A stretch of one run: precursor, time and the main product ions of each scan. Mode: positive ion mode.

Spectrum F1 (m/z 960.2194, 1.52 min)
339.1832 (46%)
340.1812 (7%)
341.1970 (28%)
342.2015 (7%)
357.1943 (13%)
644.0106 (100%)
645.0163 (15%)
957.4377 (20%)
958.4461 (8%)

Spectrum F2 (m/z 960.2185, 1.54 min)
339.1816 (45%)
340.1865 (14%)
341.2002 (27%)
342.1992 (8%)
343.2079 (5%)
357.1940 (10%)
358.1943 (4%)
622.0338 (10%)
644.0122 (100%)
645.0092 (15%)
957.4399 (6%)
958.4494 (8%)

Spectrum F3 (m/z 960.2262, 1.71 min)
243.0968 (9%)
244.0954 (5%)
339.1824 (68%)
339.2707 (5%)
340.1870 (23%)
341.2000 (39%)
342.2015 (11%)
357.1963 (15%)
420.1853 (12%)
421.1964 (7%)
425.1948 (6%)
426.2010 (5%)
622.0266 (7%)
644.0129 (100%)
645.0160 (11%)
941.4968 (7%)
957.4389 (5%)

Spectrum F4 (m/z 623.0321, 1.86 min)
125.9662 (4%)
269.9236 (4%)
287.9350 (4%)
289.9320 (5%)
290.9155 (4%)
329.9478 (4%)
331.9443 (9%)
333.9401 (4%)
351.9500 (7%)
353.9479 (4%)
373.9552 (4%)
393.9630 (20%)
413.9698 (13%)
415.9667 (13%)
455.9826 (17%)
457.9784 (5%)
475.9899 (20%)
477.9847 (34%)
478.9858 (4%)
540.0043 (85%)
541.0056 (11%)
558.0153 (30%)
623.0316 (100%)

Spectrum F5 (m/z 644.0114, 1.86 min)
301.1973 (4%)
582.0175 (8%)
602.0222 (20%)
603.0217 (5%)
619.9808 (5%)
622.0312 (10%)
644.0099 (100%)

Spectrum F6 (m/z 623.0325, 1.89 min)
269.9232 (4%)
289.9317 (4%)
329.9471 (4%)
331.9448 (8%)
333.9388 (4%)
351.9506 (8%)
353.9455 (5%)
393.9626 (18%)
413.9710 (13%)
415.9653 (11%)
455.9827 (15%)
457.9791 (6%)
475.9904 (18%)
477.9844 (31%)
478.9859 (4%)
540.0033 (85%)
541.0076 (10%)
558.0163 (29%)
559.0180 (4%)
623.0314 (100%)

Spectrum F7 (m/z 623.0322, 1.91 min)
269.9232 (4%)
289.9299 (6%)
290.9157 (4%)
291.9253 (4%)
329.9492 (4%)
331.9431 (9%)
351.9510 (6%)
353.9477 (4%)
373.9561 (3%)
393.9628 (18%)
413.9708 (11%)
415.9667 (14%)
455.9825 (15%)
457.9787 (4%)
475.9892 (19%)
477.9844 (32%)
478.9858 (4%)
540.0033 (85%)
541.0070 (9%)
558.0148 (26%)
623.0316 (100%)

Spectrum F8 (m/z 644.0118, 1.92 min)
327.2193 (9%)
582.0112 (8%)
602.0241 (48%)
603.0259 (7%)
622.0272 (5%)
644.0135 (100%)

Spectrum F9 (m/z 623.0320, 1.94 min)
269.9229 (4%)
287.9357 (4%)
289.9321 (5%)
331.9435 (9%)
351.9508 (7%)
393.9637 (17%)
413.9712 (11%)
415.9650 (12%)
455.9817 (16%)
457.9782 (5%)
475.9899 (19%)
477.9851 (33%)
478.9808 (4%)
540.0037 (79%)
541.0073 (10%)
558.0157 (28%)
623.0320 (100%)

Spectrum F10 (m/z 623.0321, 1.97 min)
125.9660 (4%)
269.9236 (4%)
287.9344 (4%)
289.9334 (4%)
291.9265 (3%)
331.9435 (10%)
351.9501 (7%)
353.9476 (4%)
373.9564 (4%)
393.9642 (20%)
395.9591 (4%)
413.9696 (9%)
415.9662 (12%)
455.9831 (16%)
457.9824 (4%)
475.9909 (16%)
477.9851 (30%)
540.0037 (79%)
541.0051 (8%)
558.0152 (26%)
559.0161 (4%)
623.0317 (100%)

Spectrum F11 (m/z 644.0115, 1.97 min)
134.9674 (4%)
455.9714 (4%)
541.9940 (4%)
602.0216 (23%)
622.0292 (5%)
644.0117 (100%)

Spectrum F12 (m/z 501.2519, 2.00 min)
70.0323 (10%)
107.0211 (6%)
114.0657 (6%)
123.0666 (7%)
140.0461 (10%)
140.0841 (18%)
142.0619 (13%)
150.0692 (100%)
151.0734 (10%)
156.0796 (6%)
168.0791 (9%)
179.0629 (8%)
185.0696 (9%)
219.0537 (5%)
288.1048 (8%)
295.1565 (7%)
308.1148 (24%)
317.1076 (11%)
334.1679 (8%)
360.1511 (9%)
361.6923 (6%)
362.1328 (10%)
371.7070 (14%)
372.2032 (7%)
393.6889 (9%)
396.6521 (6%)
401.1057 (9%)
418.1272 (6%)
441.6656 (10%)
442.1692 (8%)
450.6726 (7%)
460.2545 (7%)
475.1615 (7%)
476.1551 (7%)
491.1983 (11%)
491.7044 (9%)

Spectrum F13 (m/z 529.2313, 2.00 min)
140.0839 (12%)
150.0691 (39%)
178.0633 (6%)
244.0787 (15%)
245.0905 (6%)
295.1318 (11%)
309.1404 (9%)
318.1198 (6%)
338.1433 (6%)
370.1730 (5%)
392.8663 (6%)
393.1813 (8%)
412.1824 (6%)
417.1798 (6%)
438.6852 (6%)
441.6826 (7%)
453.6697 (6%)
466.2180 (9%)
466.7145 (7%)
470.6974 (6%)
475.2194 (12%)
475.7133 (12%)
476.2170 (6%)
479.2047 (7%)
479.6994 (7%)
483.2078 (9%)
488.2266 (15%)
488.7274 (21%)
497.2311 (100%)
497.7318 (73%)
498.2346 (19%)
500.2394 (7%)
500.7349 (16%)
501.2147 (20%)
501.7191 (12%)
529.2285 (53%)

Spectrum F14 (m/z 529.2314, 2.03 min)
150.0685 (32%)
244.0825 (12%)
295.1323 (8%)
302.1375 (5%)
309.1396 (5%)
317.1429 (6%)
336.1457 (5%)
350.1518 (5%)
363.6547 (6%)
434.1972 (6%)
440.2028 (4%)
448.1991 (4%)
467.2101 (4%)
475.2181 (6%)
477.1958 (7%)
488.2288 (15%)
488.7301 (11%)
497.2299 (100%)
497.7304 (43%)
498.2337 (27%)
500.2262 (5%)
507.2226 (5%)
529.2302 (37%)

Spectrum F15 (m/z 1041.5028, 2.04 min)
226.9346 (4%)
339.1771 (5%)
358.2014 (4%)
644.0009 (8%)
830.5387 (4%)
933.4678 (4%)
977.5045 (56%)
978.5091 (27%)
979.5011 (10%)
1041.5029 (100%)

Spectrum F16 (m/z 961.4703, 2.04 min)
150.0694 (5%)
215.0985 (10%)
241.1052 (6%)
243.0994 (12%)
295.1552 (6%)
339.1837 (52%)
340.1836 (9%)
341.1952 (30%)
342.2044 (4%)
343.2170 (6%)
357.1963 (9%)
407.1880 (12%)
420.1833 (38%)
421.1903 (8%)
622.0242 (5%)
644.0100 (100%)
645.0142 (10%)
646.0104 (4%)
943.4594 (9%)

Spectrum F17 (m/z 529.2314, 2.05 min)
150.0693 (53%)
151.0740 (9%)
308.1255 (7%)
317.1347 (9%)
334.6529 (7%)
336.1480 (12%)
350.1474 (9%)
350.6511 (10%)
355.1580 (6%)
359.1505 (11%)
405.1779 (11%)
405.6628 (11%)
410.8496 (5%)
417.1628 (6%)
417.6968 (6%)
439.1905 (10%)
449.2057 (6%)
470.6898 (6%)
475.2214 (18%)
488.2223 (13%)
488.7281 (23%)
497.2301 (100%)
497.7301 (63%)
498.2314 (19%)
498.7256 (6%)
500.2444 (9%)
500.7427 (6%)
507.7209 (6%)
521.7143 (6%)
529.2283 (42%)

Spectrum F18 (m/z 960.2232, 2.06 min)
140.0435 (6%)
226.9375 (5%)
241.1078 (5%)
243.0973 (10%)
339.1827 (43%)
340.1844 (13%)
341.1942 (23%)
342.1995 (6%)
343.2132 (6%)
357.1972 (7%)
420.1860 (17%)
421.1831 (6%)
503.2339 (5%)
622.0325 (7%)
644.0123 (100%)
645.0140 (18%)
943.4724 (6%)

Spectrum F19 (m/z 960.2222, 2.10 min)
339.1832 (59%)
340.1861 (14%)
341.1968 (27%)
342.1996 (5%)
343.2076 (7%)
357.1950 (9%)
358.1938 (5%)
420.1814 (6%)
622.0332 (6%)
644.0099 (100%)
645.0212 (13%)

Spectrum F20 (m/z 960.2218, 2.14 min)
339.1830 (51%)
340.1847 (10%)
341.1984 (24%)
342.2032 (5%)
343.2148 (8%)
357.1931 (4%)
644.0116 (100%)
645.0111 (10%)

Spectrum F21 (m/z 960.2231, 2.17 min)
339.1827 (66%)
340.1854 (8%)
341.2015 (26%)
342.2021 (15%)
343.2074 (5%)
357.1964 (15%)
358.2086 (7%)
420.1827 (5%)
622.0194 (5%)
644.0113 (100%)
645.0074 (21%)
646.0118 (4%)

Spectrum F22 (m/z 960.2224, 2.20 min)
339.1840 (58%)
340.1855 (22%)
341.1994 (26%)
342.1984 (5%)
357.1988 (16%)
622.0327 (4%)
644.0122 (100%)
645.0135 (22%)
816.1489 (4%)

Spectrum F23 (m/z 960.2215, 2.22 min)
339.1837 (48%)
340.1845 (13%)
341.1975 (46%)
342.1987 (5%)
343.2138 (5%)
344.2220 (4%)
357.1962 (10%)
418.1735 (6%)
622.0377 (4%)
644.0122 (100%)
645.0153 (15%)
724.1288 (4%)
733.9211 (4%)

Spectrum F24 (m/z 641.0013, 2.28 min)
158.9419 (15%)
404.8723 (16%)
503.9886 (13%)
547.4595 (14%)
582.0091 (22%)
602.0241 (100%)
622.0314 (22%)
641.0060 (31%)

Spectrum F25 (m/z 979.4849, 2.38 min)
166.0656 (22%)
187.1033 (5%)
215.1016 (18%)
216.1070 (5%)
243.0968 (43%)
244.1016 (7%)
268.1166 (10%)
311.1485 (7%)
355.1781 (5%)
357.1907 (5%)
409.2018 (12%)
410.2077 (5%)
436.1805 (100%)
437.1840 (21%)
519.2230 (5%)
644.0098 (4%)
719.3565 (6%)
820.3917 (7%)
961.4768 (26%)
962.4775 (14%)

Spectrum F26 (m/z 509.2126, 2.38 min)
166.0644 (100%)
167.0685 (16%)
224.0864 (9%)
258.0844 (10%)
267.0929 (8%)
283.1151 (6%)
309.1119 (7%)
311.1549 (7%)
324.1121 (27%)
331.1236 (7%)
340.1378 (13%)
354.1279 (10%)
363.1302 (18%)
365.1565 (11%)
373.1617 (6%)
379.1556 (7%)
388.1429 (12%)
391.1906 (6%)
420.1529 (17%)
428.6595 (17%)
442.1630 (10%)
450.6681 (27%)
451.1707 (16%)
459.6831 (10%)
460.1836 (13%)
478.6906 (6%)
487.1988 (12%)
487.7054 (7%)
488.1712 (7%)
488.2091 (6%)
491.2047 (13%)
500.2056 (24%)
500.7091 (12%)
501.2086 (7%)
507.2421 (7%)
509.2108 (90%)

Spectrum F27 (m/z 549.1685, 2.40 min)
72.0483 (7%)
120.0554 (8%)
158.0576 (6%)
219.0571 (4%)
227.9862 (50%)
228.9864 (7%)
229.9832 (59%)
230.9876 (7%)
241.0690 (6%)
266.0858 (4%)
275.0883 (7%)
288.0956 (4%)
290.0975 (4%)
297.1028 (5%)
310.0621 (6%)
317.1118 (5%)
326.1129 (13%)
331.1092 (6%)
339.1237 (6%)
340.1149 (5%)
348.1270 (6%)
362.1306 (7%)
371.1331 (8%)
386.0333 (19%)
388.0305 (18%)
393.1013 (6%)
449.1477 (7%)
487.1553 (9%)
490.1310 (5%)
499.1357 (5%)
527.1550 (10%)
528.1492 (4%)
539.1614 (9%)
540.1654 (13%)
540.6666 (9%)
549.1675 (100%)

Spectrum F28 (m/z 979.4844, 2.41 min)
166.0651 (27%)
187.1007 (5%)
194.0618 (4%)
215.1004 (12%)
243.0988 (47%)
244.1028 (6%)
268.1192 (5%)
298.1387 (5%)
311.1470 (10%)
324.1117 (6%)
326.1384 (8%)
357.1908 (4%)
391.1899 (9%)
409.2039 (17%)
410.2022 (6%)
436.1806 (100%)
437.1867 (30%)
438.1866 (6%)
519.2181 (7%)
553.2624 (4%)
719.3527 (6%)
820.3869 (6%)
821.3994 (5%)
961.4744 (30%)
962.4729 (17%)
963.4869 (6%)

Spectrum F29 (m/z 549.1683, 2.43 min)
130.0603 (14%)
205.0547 (13%)
227.9849 (62%)
229.9843 (46%)
230.9884 (13%)
241.0730 (11%)
266.0820 (8%)
275.0996 (18%)
288.1019 (12%)
297.1061 (19%)
310.0572 (12%)
326.1152 (12%)
340.1078 (14%)
348.1275 (19%)
349.1134 (15%)
357.0793 (10%)
362.1226 (13%)
371.1301 (8%)
375.0815 (10%)
379.0834 (7%)
386.0329 (30%)
388.0273 (35%)
389.0349 (11%)
393.1080 (16%)
431.1330 (8%)
433.0932 (8%)
477.1239 (13%)
487.1523 (9%)
499.1381 (10%)
526.1678 (8%)
527.1595 (11%)
539.1647 (31%)
539.6715 (18%)
540.1640 (20%)
540.6656 (22%)
549.1689 (100%)

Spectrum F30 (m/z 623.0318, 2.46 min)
287.9353 (4%)
289.9298 (7%)
331.9446 (11%)
351.9497 (7%)
353.9452 (5%)
373.9544 (4%)
393.9635 (19%)
413.9694 (12%)
415.9672 (12%)
455.9827 (16%)
457.9821 (5%)
475.9902 (20%)
477.9849 (31%)
478.9876 (4%)
540.0044 (86%)
541.0058 (10%)
558.0142 (30%)
623.0316 (100%)

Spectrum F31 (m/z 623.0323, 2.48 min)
289.9309 (6%)
291.9268 (4%)
331.9435 (10%)
351.9513 (7%)
353.9462 (4%)
393.9640 (17%)
413.9706 (11%)
415.9654 (10%)
455.9840 (15%)
457.9799 (6%)
475.9890 (19%)
477.9863 (32%)
540.0043 (84%)
541.0061 (9%)
558.0148 (25%)
623.0319 (100%)

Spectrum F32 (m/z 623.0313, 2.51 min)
125.9659 (4%)
269.9239 (4%)
289.9310 (5%)
290.9139 (4%)
331.9437 (10%)
333.9379 (4%)
351.9503 (8%)
353.9464 (4%)
373.9586 (5%)
393.9633 (18%)
395.9589 (4%)
413.9698 (13%)
415.9653 (11%)
455.9820 (18%)
457.9798 (5%)
475.9894 (17%)
477.9840 (29%)
478.9839 (4%)
540.0035 (80%)
541.0079 (9%)
558.0148 (29%)
623.0320 (100%)

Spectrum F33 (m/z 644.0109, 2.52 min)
551.2692 (5%)
582.0173 (6%)
602.0200 (30%)
603.0212 (8%)
622.0391 (7%)
644.0104 (100%)

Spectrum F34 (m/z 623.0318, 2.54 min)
269.9236 (4%)
287.9343 (4%)
289.9303 (6%)
290.9151 (4%)
331.9429 (11%)
333.9392 (4%)
351.9512 (6%)
353.9469 (6%)
393.9630 (19%)
413.9692 (15%)
415.9664 (13%)
455.9836 (15%)
457.9759 (5%)
475.9897 (20%)
477.9854 (33%)
478.9858 (4%)
540.0039 (91%)
541.0066 (10%)
558.0153 (28%)
623.0322 (100%)

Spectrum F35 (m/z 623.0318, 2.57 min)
269.9240 (4%)
289.9309 (4%)
290.9147 (4%)
331.9430 (9%)
351.9500 (8%)
393.9634 (18%)
395.9620 (4%)
413.9697 (11%)
415.9657 (10%)
455.9839 (15%)
457.9777 (6%)
475.9892 (19%)
477.9847 (32%)
540.0037 (87%)
541.0050 (10%)
558.0146 (27%)
559.0192 (4%)
623.0324 (100%)

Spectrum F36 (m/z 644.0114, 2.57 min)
327.2200 (7%)
328.2371 (6%)
375.2085 (5%)
545.8654 (5%)
583.0116 (6%)
602.0245 (33%)
603.0136 (6%)
622.0293 (11%)
644.0097 (100%)

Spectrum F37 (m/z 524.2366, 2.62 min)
72.0503 (3%)
107.0198 (3%)
150.0687 (34%)
151.0720 (6%)
220.0792 (4%)
228.9608 (4%)
229.9873 (4%)
245.0397 (3%)
252.8846 (3%)
290.1162 (6%)
303.1218 (7%)
308.1187 (22%)
309.0870 (3%)
309.1253 (5%)
339.1808 (5%)
363.1544 (8%)
386.1567 (8%)
391.1601 (4%)
412.6638 (3%)
443.6805 (14%)
444.1835 (8%)
457.1890 (7%)
465.6962 (8%)
466.1920 (7%)
471.7229 (4%)
479.2088 (4%)
480.2007 (4%)
493.2161 (5%)
501.7352 (4%)
502.2234 (10%)
502.7270 (5%)
515.2228 (14%)
515.7289 (5%)
516.2380 (6%)
517.2058 (8%)
524.2383 (100%)

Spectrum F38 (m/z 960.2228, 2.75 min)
226.9340 (4%)
339.1426 (6%)
339.1825 (44%)
340.1826 (9%)
341.1993 (24%)
342.2039 (12%)
357.1932 (4%)
358.2027 (6%)
409.2054 (5%)
644.0115 (100%)
645.0113 (18%)

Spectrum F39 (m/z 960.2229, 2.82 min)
179.0640 (5%)
308.0897 (5%)
339.1844 (89%)
340.1879 (20%)
341.2014 (22%)
342.2005 (8%)
343.2093 (5%)
357.1903 (10%)
644.0143 (100%)
645.0088 (13%)
646.0368 (8%)
754.7504 (6%)

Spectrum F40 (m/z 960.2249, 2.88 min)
339.1843 (60%)
340.1869 (13%)
341.1976 (20%)
342.2145 (6%)
343.2185 (9%)
357.1938 (15%)
644.0104 (100%)
645.0106 (11%)
726.6708 (4%)

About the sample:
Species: Cyanobacteria
MS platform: maXis
Run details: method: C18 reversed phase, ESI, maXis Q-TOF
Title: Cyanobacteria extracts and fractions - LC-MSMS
